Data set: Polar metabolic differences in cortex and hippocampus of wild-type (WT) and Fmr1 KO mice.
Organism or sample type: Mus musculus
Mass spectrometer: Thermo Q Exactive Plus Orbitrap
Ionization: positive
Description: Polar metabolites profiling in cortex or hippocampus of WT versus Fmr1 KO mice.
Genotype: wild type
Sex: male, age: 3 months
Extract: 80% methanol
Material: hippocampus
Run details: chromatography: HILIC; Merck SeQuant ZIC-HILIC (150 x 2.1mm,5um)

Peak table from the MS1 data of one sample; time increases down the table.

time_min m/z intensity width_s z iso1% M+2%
12.65 360.032 1.1e5 13 - - -
12.65 173.128 8.7e4 15 - - -
12.65 130.091 8.1e4 15 - - -
12.67 209.074 1.1e5 32 - - -
12.67 883.787 9.1e4 16 - - -
12.67 212.106 7.9e4 15 - - -
12.70 215.154 6.6e5 7 - - -
12.70 884.629 4.1e5 15 - - -
12.70 934.163 1.7e5 49 - - -
12.70 933.441 1.5e5 71 - - -
12.70 112.112 9.3e4 36 - - -
12.70 146.165 8.0e4 25 - - -
12.70 115.087 7.3e4 20 - - -
12.70 179.126 7.2e4 41 - - -
12.72 714.642 1.7e5 33 - - -
12.72 840.548 1.7e5 17 - - -
12.75 933.551 3.9e5 12 - - -
12.75 884.419 1.4e5 35 - - -
12.75 174.124 1.4e5 19 - - -
12.75 822.146 1.2e5 7 - - -
12.75 94.065 1.0e5 31 - - -
12.77 933.496 2.9e5 7 2 125 -
12.77 932.885 9.7e4 13 - - -
12.77 89.071 5.9e4 7 - - -
12.80 255.097 1.9e5 35 - - -
12.80 250.051 1.7e5 57 - - -
12.82 339.264 6.4e4 12 - - -
12.84 241.154 7.0e4 9 - - -
12.87 884.524 2.3e5 12 - - -
12.87 172.116 7.8e4 19 - - -
12.89 116.107 7.8e4 51 - - -
12.92 798.429 1.1e5 13 - - -
12.97 709.826 1.4e5 29 - - -
12.97 142.948 1.4e5 175 - - -
12.97 840.499 1.0e5 12 - - -
12.97 756.881 9.7e4 16 - - -
12.99 989.115 1.5e5 10 - - -
12.99 89.060 8.3e4 64 - - -
13.01 709.702 1.8e5 44 - - -
13.01 756.948 1.4e5 20 - - -
13.01 125.071 7.3e4 25 - - -
13.04 138.074 2.5e5 36 - - -
13.06 884.944 2.1e5 32 - - -
13.06 840.599 1.7e5 15 - - -
13.06 757.014 1.4e5 16 - - -
13.06 668.132 1.3e5 32 - - -
13.06 757.148 1.1e5 12 - - -
13.09 988.995 2.2e5 22 - - -
13.09 668.191 1.8e5 12 - - -
13.09 746.543 1.7e5 25 - - -
13.09 840.399 1.6e5 25 - - -
13.09 658.773 1.6e5 13 - - -
13.09 175.109 1.4e5 28 - - -
13.09 709.578 8.5e4 9 - - -
13.09 111.044 6.2e4 7 - - -
13.11 811.014 1.2e5 23 - - -
13.11 746.613 1.0e5 16 - - -
13.11 117.102 8.1e4 35 - - -
13.14 709.953 1.6e5 12 - - -
13.16 988.642 6.5e5 16 - - -
13.16 144.982 6.0e5 6 - - -
13.16 215.154 5.8e5 6 - - -
13.16 86.097 4.8e5 6 - - -
13.16 884.576 2.9e5 15 - - -
13.16 146.980 2.9e5 19 - - -
13.16 177.123 1.9e5 26 - - -
13.16 988.289 1.8e5 16 - - -
13.16 667.955 1.7e5 19 - - -
13.16 746.477 1.5e5 13 - - -
13.16 112.087 1.4e5 41 - - -
13.16 668.250 1.3e5 15 - - -
13.16 94.066 1.2e5 9 - - -
13.16 213.075 9.0e4 19 - - -
13.16 133.101 5.4e4 7 - - -
13.18 130.098 7.4e5 26 - - -
13.18 197.101 5.0e5 22 - - -
13.18 219.109 4.7e5 23 - - -
13.18 386.206 3.8e5 20 - - -
13.18 175.129 3.1e5 16 - - -
13.18 988.877 2.9e5 15 - - -
13.18 757.081 1.7e5 16 - - -
13.18 757.214 1.5e5 20 - - -
13.18 238.115 1.2e5 20 - - -
13.18 175.096 1.1e5 25 - - -
13.21 116.071 5.6e5 35 - - -
13.21 175.111 4.3e5 22 - - -
13.21 884.839 2.5e5 22 - - -
13.21 933.496 2.1e5 23 - - -
13.21 709.764 1.9e5 31 - - -
13.21 699.887 1.3e5 10 - - -
13.23 738.071 2.0e5 10 - - -
13.23 219.083 1.9e5 22 - - -
13.23 709.640 1.4e5 22 - - -
13.23 114.103 1.0e5 25 - - -
13.26 175.127 3.9e5 29 - - -
13.26 668.073 1.7e5 29 - - -
13.28 668.014 1.1e5 25 - - -
13.28 175.103 9.3e4 15 - - -
13.28 179.090 8.8e4 22 - - -
13.30 884.890 2.5e5 10 - - -
